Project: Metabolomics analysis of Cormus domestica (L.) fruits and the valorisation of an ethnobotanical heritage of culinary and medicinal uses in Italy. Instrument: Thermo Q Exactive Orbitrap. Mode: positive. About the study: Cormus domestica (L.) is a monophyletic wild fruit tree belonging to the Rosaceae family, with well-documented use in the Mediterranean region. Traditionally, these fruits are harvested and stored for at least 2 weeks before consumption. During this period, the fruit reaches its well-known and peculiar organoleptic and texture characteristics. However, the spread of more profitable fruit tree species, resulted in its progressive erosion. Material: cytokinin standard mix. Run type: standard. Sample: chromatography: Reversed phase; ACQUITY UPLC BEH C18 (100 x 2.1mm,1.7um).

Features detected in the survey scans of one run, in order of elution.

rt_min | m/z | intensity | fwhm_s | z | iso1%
13.09 | 352.8796 | 7.7e5 | 3 | - | -
13.09 | 553.4581 | 6.6e5 | 3 | - | -
13.10 | 190.9893 | 2.2e6 | 6 | - | -
13.10 | 170.9440 | 2.1e6 | 9 | - | -
13.10 | 364.8605 | 1.9e6 | 6 | - | -
13.10 | 174.9690 | 1.9e6 | 5 | - | -
13.10 | 341.8954 | 1.5e6 | 4 | - | -
13.10 | 169.9601 | 1.5e6 | 8 | - | -
13.10 | 161.9856 | 1.4e6 | 10 | - | -
13.10 | 194.9796 | 1.4e6 | 11 | - | -
13.10 | 303.8769 | 1.4e6 | 6 | - | -
13.10 | 404.7922 | 1.3e6 | 5 | - | -
13.10 | 318.8709 | 1.3e6 | 7 | - | -
13.10 | 112.9750 | 1.2e6 | 8 | - | -
13.10 | 194.9751 | 1.2e6 | 8 | - | -
13.10 | 116.9823 | 1.1e6 | 2 | - | -
13.10 | 408.7874 | 1.1e6 | 4 | - | -
13.10 | 396.8054 | 1.1e6 | 4 | - | -
13.10 | 330.8374 | 9.2e5 | 5 | - | -
13.10 | 281.9072 | 9.2e5 | 7 | - | -
13.10 | 114.9738 | 8.5e5 | 6 | - | -
13.10 | 314.9203 | 8.4e5 | 5 | - | -
13.10 | 123.9749 | 8.2e5 | 11 | - | -
13.10 | 118.9671 | 8.1e5 | 13 | - | -
13.10 | 124.9573 | 8.0e5 | 4 | - | -
13.10 | 194.9847 | 7.5e5 | 2 | - | -
13.10 | 283.9061 | 5.6e5 | 5 | - | -
13.10 | 392.8104 | 2.0e6 | 4 | - | -
13.10 | 190.9791 | 2.0e6 | 9 | - | -
13.10 | 390.8130 | 1.6e6 | 5 | - | -
13.10 | 178.9103 | 1.6e6 | 8 | - | -
13.10 | 307.8722 | 1.5e6 | 4 | - | -
13.10 | 264.8467 | 1.2e6 | 4 | - | -
13.10 | 266.8451 | 1.2e6 | 4 | - | -
13.10 | 388.8159 | 1.1e6 | 4 | - | -
13.10 | 316.8587 | 1.1e6 | 6 | - | -
13.10 | 320.8538 | 1.0e6 | 6 | - | -
13.10 | 99.9689 | 1.0e6 | 11 | - | -
13.10 | 127.1227 | 9.3e5 | 54 | - | -
13.10 | 350.8813 | 9.2e5 | 3 | - | -
13.10 | 147.9517 | 9.0e5 | 9 | - | -
13.10 | 334.8326 | 8.6e5 | 5 | - | -
13.10 | 313.9563 | 7.3e5 | 75 | - | -
13.10 | 137.9894 | 7.2e5 | 9 | - | -
13.10 | 315.8859 | 6.8e5 | 5 | - | -
13.10 | 126.9718 | 6.4e5 | 10 | - | -
13.10 | 322.8664 | 5.9e5 | 6 | - | -
13.11 | 161.9693 | 1.9e6 | 11 | - | -
13.11 | 106.9635 | 1.7e6 | 11 | - | -
13.11 | 139.9878 | 1.6e6 | 11 | - | -
13.11 | 95.9544 | 1.3e6 | 7 | - | -
13.11 | 99.9604 | 1.2e6 | 6 | - | -
13.11 | 192.9859 | 9.7e5 | 6 | - | -
13.11 | 97.9513 | 8.1e5 | 9 | - | -
13.11 | 170.0961 | 8.0e5 | 13 | - | -
13.11 | 156.9646 | 7.5e5 | 3 | - | -
13.11 | 151.9682 | 5.8e5 | 2 | - | -
13.11 | 188.9909 | 1.5e6 | 7 | - | -
13.11 | 316.8736 | 9.8e5 | 13 | - | -
13.11 | 186.9577 | 7.7e5 | 5 | - | -
13.11 | 132.9204 | 7.3e5 | 2 | - | -
13.11 | 841.7232 | 7.1e5 | 4 | - | -
13.11 | 186.9776 | 5.8e5 | 2 | - | -
13.12 | 89.9607 | 2.3e6 | 10 | - | -
13.12 | 120.9589 | 1.6e6 | 10 | - | -
13.12 | 171.9586 | 1.1e6 | 8 | - | -
13.12 | 203.9711 | 9.6e5 | 9 | - | -
13.12 | 118.9823 | 9.5e5 | 9 | - | -
13.12 | 254.9324 | 8.5e5 | 11 | - | -
13.12 | 199.0937 | 8.3e5 | 2 | - | -
13.12 | 108.9596 | 5.9e5 | 2 | - | -
13.12 | 178.0101 | 5.8e5 | 2 | - | -
13.12 | 149.0186 | 2.2e6 | 12 | - | -
13.12 | 116.9717 | 2.1e6 | 12 | - | -
13.12 | 116.9479 | 1.3e6 | 10 | - | -
13.12 | 174.9877 | 1.2e6 | 4 | - | -
13.12 | 585.3544 | 8.0e5 | 7 | - | -
13.12 | 265.1794 | 7.1e5 | 7 | - | -
13.13 | 129.9593 | 1.7e6 | 10 | - | -
13.13 | 125.9800 | 1.0e6 | 8 | - | -
13.13 | 199.9893 | 9.2e5 | 12 | - | -
13.13 | 384.8172 | 7.4e5 | 4 | - | -
13.13 | 324.9036 | 6.7e5 | 5 | - | -
13.13 | 174.9840 | 1.8e6 | 2 | - | -
13.13 | 133.9725 | 1.5e6 | 10 | - | -
13.13 | 224.0343 | 8.6e5 | 9 | - | -
13.13 | 249.1844 | 7.4e5 | 9 | - | -
13.14 | 90.9484 | 7.3e5 | 3 | - | -
13.14 | 372.3184 | 5.6e5 | 4 | - | -
13.14 | 548.4016 | 4.3e5 | 3 | - | -
13.14 | 659.5002 | 8.9e5 | 3 | - | -
13.14 | 174.1849 | 8.4e5 | 86 | - | -
13.14 | 123.0802 | 7.9e5 | 5 | - | -
13.14 | 159.0156 | 6.5e5 | 5 | - | -
13.15 | 115.9922 | 1.0e6 | 12 | - | -
13.15 | 173.0363 | 5.8e5 | 3 | - | -
13.15 | 409.2708 | 1.1e6 | 10 | - | -
13.15 | 295.8825 | 9.2e5 | 8 | - | -
13.15 | 176.9659 | 8.9e5 | 2 | - | -
13.15 | 205.0857 | 7.8e5 | 9 | - | -
13.15 | 380.8220 | 7.0e5 | 7 | - | -
13.15 | 279.0930 | 5.8e5 | 5 | - | -
13.16 | 304.8932 | 1.6e6 | 7 | - | -
13.16 | 111.0204 | 9.7e5 | 12 | - | -
13.16 | 121.0437 | 8.2e5 | 7 | - | -
13.16 | 203.9929 | 7.8e5 | 11 | - | -
13.16 | 84.0806 | 7.5e5 | 5 | - | -
13.16 | 382.8189 | 7.3e5 | 6 | - | -
13.16 | 178.0288 | 6.9e5 | 8 | - | -
13.16 | 236.9065 | 6.9e5 | 4 | - | -
13.16 | 141.0907 | 6.2e5 | 7 | - | -
13.16 | 174.9878 | 2.5e6 | 3 | - | -
13.16 | 146.0026 | 2.3e6 | 14 | - | -
13.16 | 259.0661 | 2.1e6 | 14 | - | -
13.16 | 429.2395 | 2.0e6 | 12 | - | -
13.16 | 193.0081 | 1.6e6 | 9 | - | -
13.16 | 163.0388 | 1.5e6 | 10 | - | -
13.16 | 160.9821 | 1.4e6 | 11 | - | -
13.16 | 182.9950 | 1.1e6 | 6 | - | -
13.16 | 142.9599 | 9.7e5 | 5 | - | -
13.16 | 171.1488 | 7.4e5 | 5 | - | -
13.16 | 831.6811 | 7.3e5 | 6 | - | -
13.16 | 617.5104 | 7.1e5 | 3 | - | -
13.16 | 180.1356 | 6.7e5 | 5 | - | -
13.16 | 178.9836 | 6.5e5 | 5 | - | -
13.17 | 133.9614 | 2.3e6 | 9 | - | -
13.17 | 317.1146 | 1.2e6 | 7 | - | -
13.17 | 130.9793 | 1.1e6 | 12 | - | -
13.17 | 336.9305 | 1.1e6 | 11 | - | -
13.17 | 134.9621 | 7.9e5 | 8 | - | -
13.17 | 190.0136 | 7.7e5 | 8 | - | -
13.17 | 182.9019 | 7.5e5 | 9 | - | -
13.17 | 209.1145 | 5.6e5 | 5 | - | -
13.18 | 139.9630 | 2.3e6 | 8 | - | -
13.18 | 135.0230 | 2.1e6 | 8 | - | -
13.18 | 113.9765 | 1.2e6 | 13 | - | -
13.18 | 230.8894 | 1.1e6 | 5 | - | -
13.18 | 168.9190 | 1.1e6 | 6 | - | -
13.18 | 254.8559 | 9.3e5 | 7 | - | -
13.18 | 97.9684 | 8.6e5 | 9 | - | -
13.18 | 127.9557 | 8.4e5 | 13 | - | -
13.18 | 175.0323 | 6.9e5 | 39 | - | -
13.18 | 308.9354 | 6.8e5 | 7 | - | -
13.18 | 128.9636 | 6.0e5 | 8 | - | -
13.18 | 294.9421 | 2.1e6 | 6 | - | -
13.18 | 327.1773 | 8.0e5 | 6 | - | -
13.18 | 316.9130 | 7.3e5 | 4 | - | -
13.18 | 200.9454 | 6.9e5 | 6 | - | -
13.18 | 157.9876 | 6.7e5 | 6 | - | -
13.18 | 217.1432 | 6.7e5 | 7 | - | -
13.18 | 176.0242 | 6.6e5 | 1 | - | -
13.18 | 107.0281 | 4.8e5 | 14 | - | -
13.19 | 310.9143 | 1.7e6 | 5 | - | -
13.19 | 191.9955 | 1.1e6 | 6 | - | -
13.19 | 128.9824 | 7.8e5 | 6 | - | -
13.19 | 276.9456 | 5.7e5 | 4 | - | -
13.19 | 149.9717 | 5.5e5 | 6 | - | -
13.19 | 372.8276 | 5.3e5 | 3 | - | -
13.19 | 147.0105 | 5.3e5 | 7 | - | -
13.19 | 169.0154 | 4.2e5 | 1 | - | -
13.19 | 152.0053 | 2.0e6 | 12 | - | -
13.19 | 176.0245 | 1.3e6 | 10 | - | -
13.19 | 306.8900 | 7.5e5 | 5 | - | -
13.19 | 72.9368 | 5.8e5 | 49 | - | -
13.20 | 308.9717 | 7.2e5 | 7 | - | -
13.20 | 190.0383 | 6.2e5 | 3 | - | -
13.20 | 143.9986 | 2.2e6 | 4 | - | -
13.20 | 137.9927 | 5.6e5 | 17 | - | -
13.20 | 290.9252 | 4.3e5 | 3 | - | -
13.20 | 241.0679 | 4.2e5 | 3 | - | -
13.21 | 206.9871 | 1.2e6 | 17 | - | -
13.21 | 76.0473 | 6.0e5 | 8 | - | -
13.21 | 100.9317 | 2.4e6 | 11 | - | -
13.21 | 322.8664 | 4.8e5 | 3 | - | -
13.22 | 120.9944 | 1.9e6 | 14 | - | -
13.22 | 206.0110 | 7.5e5 | 6 | - | -
13.22 | 362.9292 | 6.1e5 | 4 | - | -
13.22 | 156.0418 | 4.2e5 | 2 | - | -
13.22 | 308.8799 | 2.1e6 | 5 | - | -
13.22 | 310.8766 | 1.5e6 | 5 | - | -
13.22 | 164.9784 | 1.3e6 | 2 | - | -
13.22 | 312.8754 | 9.8e5 | 6 | - | -
13.22 | 386.8959 | 8.4e5 | 4 | - | -
13.22 | 370.9236 | 7.4e5 | 4 | - | -
13.22 | 473.3195 | 6.7e5 | 2 | - | -
13.22 | 134.9190 | 4.6e5 | 2 | - | -
13.22 | 195.0173 | 4.4e5 | 16 | - | -
13.23 | 173.9470 | 9.1e5 | 7 | - | -
13.23 | 233.1468 | 8.8e5 | 3 | - | -
13.23 | 305.9183 | 5.4e5 | 8 | - | -
13.23 | 388.8927 | 5.3e5 | 4 | - | -
13.23 | 153.0907 | 3.8e5 | 2 | - | -
13.23 | 305.2642 | 3.3e5 | 4 | - | -
13.23 | 130.9234 | 1.4e6 | 6 | - | -
13.23 | 132.9204 | 1.2e6 | 4 | - | -
13.23 | 139.9237 | 5.3e5 | 3 | - | -
13.24 | 249.0254 | 2.1e6 | 4 | - | -
13.24 | 239.9620 | 8.1e5 | 3 | - | -
13.24 | 235.0096 | 7.9e5 | 3 | - | -
13.24 | 149.0182 | 7.3e5 | 3 | - | -
